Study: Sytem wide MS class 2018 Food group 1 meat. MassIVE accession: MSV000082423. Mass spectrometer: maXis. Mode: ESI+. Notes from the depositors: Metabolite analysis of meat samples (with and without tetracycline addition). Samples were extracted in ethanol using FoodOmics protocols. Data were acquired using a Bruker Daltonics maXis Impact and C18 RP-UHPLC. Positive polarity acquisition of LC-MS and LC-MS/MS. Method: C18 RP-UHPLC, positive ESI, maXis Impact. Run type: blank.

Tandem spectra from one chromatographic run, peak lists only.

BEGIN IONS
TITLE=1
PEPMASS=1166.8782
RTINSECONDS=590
146.9825 25
184.0733 50
613.5205 12
707.4940 18
708.5115 9
737.5126 14
766.5700 48
767.5774 24
774.6093 14
792.5875 24
793.6010 10
796.5826 100
797.5833 33
798.5939 13
END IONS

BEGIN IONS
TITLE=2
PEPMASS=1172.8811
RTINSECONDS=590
146.9837 28
184.0735 66
613.5174 18
707.5062 17
708.4986 13
737.5052 27
766.5735 43
767.5723 43
774.6019 31
775.6014 13
793.5939 14
796.5818 100
797.5841 65
798.5828 25
END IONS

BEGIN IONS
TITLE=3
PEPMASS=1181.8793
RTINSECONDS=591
146.9801 27
184.0739 34
591.5361 9
613.5172 15
707.4990 16
737.5110 33
738.5003 13
766.5704 42
767.5809 17
792.5903 33
793.5903 17
796.5851 100
797.5896 64
798.5995 30
END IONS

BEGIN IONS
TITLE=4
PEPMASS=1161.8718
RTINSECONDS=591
146.9832 22
184.0737 100
707.5013 26
737.5074 22
744.5927 13
766.5725 52
767.5795 25
774.6113 17
782.5713 16
792.5896 25
793.5888 15
796.5820 98
797.5860 40
798.5903 15
END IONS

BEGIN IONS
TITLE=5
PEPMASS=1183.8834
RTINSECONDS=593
146.9823 26
184.0739 25
613.5154 13
614.5211 9
737.5106 27
738.5140 13
766.5729 27
767.5748 14
792.5890 26
793.5892 17
796.5836 100
797.5873 61
798.5865 23
822.6061 9
END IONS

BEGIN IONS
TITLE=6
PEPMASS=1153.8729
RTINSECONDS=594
146.9826 25
184.0729 100
707.4927 38
708.4978 14
766.5720 72
767.5779 31
768.5877 14
774.6063 13
775.5994 14
792.5851 18
793.5906 13
796.5809 69
797.5862 32
798.5948 17
END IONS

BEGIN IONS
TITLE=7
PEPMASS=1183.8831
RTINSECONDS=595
146.9814 25
184.0721 25
613.5145 12
614.5208 10
737.5067 34
738.5116 12
766.5751 22
767.5765 14
792.5892 26
793.5920 25
796.5814 100
797.5863 51
798.5944 23
799.6018 12
END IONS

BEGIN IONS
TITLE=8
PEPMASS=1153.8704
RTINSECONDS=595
146.9822 15
184.0736 100
707.5012 33
708.5133 18
733.5121 15
737.5082 24
766.5713 86
767.5668 27
768.5790 17
774.6020 21
792.5896 25
796.5833 91
797.5891 41
798.5948 15
END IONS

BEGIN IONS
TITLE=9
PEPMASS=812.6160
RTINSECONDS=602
146.9830 7
184.0736 100
185.0780 6
207.9971 21
605.5490 7
626.5184 4
627.5307 4
759.5325 5
809.5865 8
812.6116 12
END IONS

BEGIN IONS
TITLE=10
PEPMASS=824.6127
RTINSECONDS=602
146.9817 78
184.0730 74
353.3078 13
617.5506 27
618.5599 11
639.5322 42
640.5339 19
641.5355 17
763.5256 64
764.5329 17
765.5433 18
766.5696 15
822.5975 100
824.6148 31
END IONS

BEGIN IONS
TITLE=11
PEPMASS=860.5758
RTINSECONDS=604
146.9824 31
184.0737 12
587.5426 15
613.5193 15
614.5236 9
733.5162 48
734.5194 25
737.5099 26
738.5085 11
792.5905 100
793.5928 66
794.5937 15
796.5845 53
797.5843 26
END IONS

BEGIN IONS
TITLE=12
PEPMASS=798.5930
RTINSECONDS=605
86.0978 5
146.9820 72
184.0736 64
353.3071 4
591.5358 29
592.5397 14
613.5179 50
614.5219 21
615.5294 5
737.5104 58
738.5131 24
739.5219 11
796.5847 100
798.5941 13
END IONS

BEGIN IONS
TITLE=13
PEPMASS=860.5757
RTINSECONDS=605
146.9819 46
587.5477 8
591.5289 7
613.5246 18
733.5170 42
734.5192 19
737.5078 17
738.5117 14
792.5884 100
793.5893 56
794.6035 13
796.5824 48
797.5921 16
858.1868 13
END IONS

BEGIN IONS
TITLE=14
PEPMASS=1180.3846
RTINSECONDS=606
146.9816 22
184.0723 30
613.5156 12
733.5203 31
734.5219 16
737.5074 18
766.5736 19
767.5825 11
792.5893 87
793.5954 47
794.5914 16
796.5835 100
797.5906 38
798.6008 11
END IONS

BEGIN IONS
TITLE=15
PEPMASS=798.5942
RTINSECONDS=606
86.0978 8
146.9821 90
164.9930 6
184.0734 74
591.5350 32
592.5377 13
613.5173 50
614.5204 22
615.5271 7
737.5100 55
738.5135 23
739.5220 11
796.5844 100
798.5935 16
END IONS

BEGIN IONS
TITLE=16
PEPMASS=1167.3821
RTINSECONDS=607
146.9830 19
184.0726 85
707.5018 23
733.5146 36
737.5117 18
766.5716 71
767.5781 33
768.5989 15
770.6019 18
792.5836 100
793.5946 49
794.5939 17
796.5852 85
797.5836 42
END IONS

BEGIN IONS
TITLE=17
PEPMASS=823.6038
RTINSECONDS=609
86.0977 22
146.9819 75
184.0738 100
617.5483 21
637.5469 13
639.5335 37
760.5374 35
761.5300 26
763.5261 49
764.5273 16
765.5399 14
819.6116 15
820.6111 44
823.6076 31
END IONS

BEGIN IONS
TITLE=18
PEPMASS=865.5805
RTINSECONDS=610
146.9813 40
305.9811 16
591.5349 13
592.5389 8
613.5215 23
614.5196 8
734.5162 8
737.5134 39
738.5171 19
793.5912 10
794.5936 17
796.5816 100
797.5843 43
798.5923 22
END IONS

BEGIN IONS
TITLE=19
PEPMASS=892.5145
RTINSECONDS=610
184.0728 10
303.9861 11
305.9795 100
306.9820 11
707.5061 5
822.6149 9
892.5104 42
END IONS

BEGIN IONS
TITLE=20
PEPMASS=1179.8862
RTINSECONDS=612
146.9822 25
184.0722 25
733.5164 37
734.5122 19
735.5198 10
737.5118 16
766.5719 17
767.5768 8
792.5890 100
793.5892 38
794.5958 14
796.5840 63
797.5840 28
798.5942 14
END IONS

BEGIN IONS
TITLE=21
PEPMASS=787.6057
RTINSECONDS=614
86.0975 6
146.9819 57
184.0735 47
307.2983 14
587.5414 13
605.5505 19
606.5546 8
609.5228 13
733.5151 100
734.5196 13
END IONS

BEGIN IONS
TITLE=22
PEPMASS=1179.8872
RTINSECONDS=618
146.9819 10
184.0747 17
733.5156 33
734.5183 19
737.5125 15
766.5686 12
767.5787 8
792.5858 100
793.5917 48
794.6018 20
796.5820 46
797.5836 22
818.6016 12
819.5978 9
END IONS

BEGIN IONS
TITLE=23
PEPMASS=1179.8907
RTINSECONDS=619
146.9816 23
184.0719 29
733.5139 36
734.5145 14
737.5144 10
738.5072 8
766.5712 16
792.5862 100
793.5882 48
794.5886 10
796.5807 47
797.5850 22
798.5966 10
818.6032 14
END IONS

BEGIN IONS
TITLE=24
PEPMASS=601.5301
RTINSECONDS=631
601.5289 100
END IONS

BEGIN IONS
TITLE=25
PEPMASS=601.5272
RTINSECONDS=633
557.4990 9
601.5272 100
END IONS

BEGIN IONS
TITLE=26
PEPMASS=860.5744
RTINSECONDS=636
146.9814 36
733.5150 58
734.5166 30
737.5036 8
792.5894 100
793.5893 45
794.5776 8
796.5851 28
797.5897 7
857.5674 11
857.7203 11
858.0710 13
858.5765 14
858.7213 8
END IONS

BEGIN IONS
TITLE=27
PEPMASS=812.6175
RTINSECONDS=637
123.1159 5
146.9848 8
184.0733 100
185.0763 10
207.9972 38
605.5490 11
627.5300 8
628.5398 6
635.5452 7
751.5183 5
759.5245 11
809.5884 11
810.5791 5
812.6164 16
END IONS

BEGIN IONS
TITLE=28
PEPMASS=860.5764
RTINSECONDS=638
146.9820 43
587.5442 10
609.5213 7
733.5167 69
734.5202 30
737.5031 10
792.5887 100
793.5908 64
794.5970 19
796.5824 21
797.5907 9
857.7166 16
858.0674 16
858.5768 33
END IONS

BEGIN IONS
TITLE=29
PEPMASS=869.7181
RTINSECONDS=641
146.9872 6
184.0736 6
226.9506 6
291.1997 7
305.9816 20
587.4617 6
613.4944 8
798.5947 16
799.5954 5
866.4850 13
867.5081 9
867.5896 6
867.7089 100
869.7191 81
END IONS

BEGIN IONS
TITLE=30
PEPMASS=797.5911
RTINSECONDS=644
86.0980 4
146.9821 40
184.0737 100
591.5356 11
592.5391 4
613.5168 16
614.5164 6
734.5178 8
735.5231 11
737.5081 18
738.5164 7
794.5971 13
795.6517 7
797.5909 14
END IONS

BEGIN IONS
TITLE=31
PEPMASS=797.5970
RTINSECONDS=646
146.9822 42
184.0733 100
591.5346 12
592.5373 6
613.5200 17
614.5198 7
734.5167 10
735.5197 14
737.5096 21
738.5156 8
793.5887 5
794.5969 14
795.6077 6
797.5921 17
END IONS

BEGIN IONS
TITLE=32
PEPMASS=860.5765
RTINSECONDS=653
146.9819 11
733.5136 23
734.5191 8
792.5877 37
793.5954 17
796.5885 6
857.2061 100
858.2051 70
END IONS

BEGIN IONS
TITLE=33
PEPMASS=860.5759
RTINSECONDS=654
146.9819 26
307.2975 7
587.5441 10
733.5159 59
734.5181 23
792.5901 100
793.5887 54
794.5909 14
796.5818 15
856.7150 8
857.2081 76
857.7053 17
858.2079 45
858.7278 12
END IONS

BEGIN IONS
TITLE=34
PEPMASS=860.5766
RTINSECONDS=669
146.9823 22
226.9510 12
587.5356 6
609.5259 8
733.5132 56
734.5170 33
737.5055 8
792.5889 100
793.5910 56
794.5999 13
796.5832 21
797.5876 7
857.7216 18
858.7170 8
END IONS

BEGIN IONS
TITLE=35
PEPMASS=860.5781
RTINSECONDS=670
146.9820 38
226.9501 8
587.5385 7
733.5092 39
734.5162 34
792.5883 100
793.5934 36
794.5942 15
795.5908 7
795.6572 9
796.5828 18
797.5867 11
857.7226 19
858.7315 14
END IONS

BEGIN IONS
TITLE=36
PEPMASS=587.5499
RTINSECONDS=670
216.9241 10
226.9516 7
585.4439 5
587.5504 100
END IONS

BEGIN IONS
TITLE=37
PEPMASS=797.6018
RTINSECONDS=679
146.9819 35
184.0733 100
591.5368 10
613.5179 13
614.5247 7
734.5225 8
735.5203 13
737.5095 21
793.5896 4
794.5974 12
795.6481 7
END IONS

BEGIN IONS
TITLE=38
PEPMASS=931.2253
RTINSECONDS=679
146.9795 4
733.5114 7
734.5178 4
792.5860 22
793.5942 11
796.5818 5
929.2247 100
931.2247 76
END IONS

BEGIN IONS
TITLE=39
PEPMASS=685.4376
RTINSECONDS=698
216.9221 3
685.4371 100
END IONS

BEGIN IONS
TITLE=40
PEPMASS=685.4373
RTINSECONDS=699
216.9218 1
685.4371 100
END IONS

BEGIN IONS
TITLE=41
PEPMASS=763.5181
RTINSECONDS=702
98.0744 4
101.0711 100
146.9835 24
158.9631 5
184.0737 65
185.0787 8
186.0775 7
226.9512 5
279.2696 9
561.5304 8
707.5031 26
708.5057 9
709.5137 11
761.6032 6
END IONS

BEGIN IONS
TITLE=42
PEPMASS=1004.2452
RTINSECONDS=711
355.0666 8
356.0750 7
357.0712 7
1004.2492 100
END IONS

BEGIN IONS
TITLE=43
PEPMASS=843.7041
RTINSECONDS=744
146.9805 5
293.2029 5
321.2394 10
587.4656 18
616.5024 5
721.5165 8
774.5369 5
780.5992 8
783.6379 5
785.5430 11
787.5659 4
840.6812 5
841.6846 14
843.7058 100
END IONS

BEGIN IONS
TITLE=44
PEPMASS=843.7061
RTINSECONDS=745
146.9847 6
293.2108 4
321.2372 11
587.4581 13
588.4777 5
615.4995 5
721.5176 8
774.5318 5
780.5955 5
785.5499 10
786.5540 5
840.6801 5
841.6896 4
843.7040 100
END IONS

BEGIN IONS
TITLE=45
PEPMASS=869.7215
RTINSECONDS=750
226.9535 7
293.2125 4
321.2358 5
577.5226 3
587.4719 4
613.4853 6
614.4793 2
615.4922 4
867.7014 8
869.7239 100
END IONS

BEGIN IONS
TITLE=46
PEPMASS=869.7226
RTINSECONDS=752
293.2104 5
294.2072 2
321.2413 8
322.2522 2
577.5087 2
587.4616 4
613.4761 6
614.4904 3
867.7057 9
869.7229 100
END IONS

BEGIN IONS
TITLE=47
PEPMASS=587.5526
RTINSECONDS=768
585.5388 5
587.5491 100
END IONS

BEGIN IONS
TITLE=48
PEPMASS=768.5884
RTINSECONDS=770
146.9820 23
184.0740 100
185.0758 5
563.5380 6
707.4998 11
709.5153 25
710.5235 10
766.5759 11
768.5900 23
END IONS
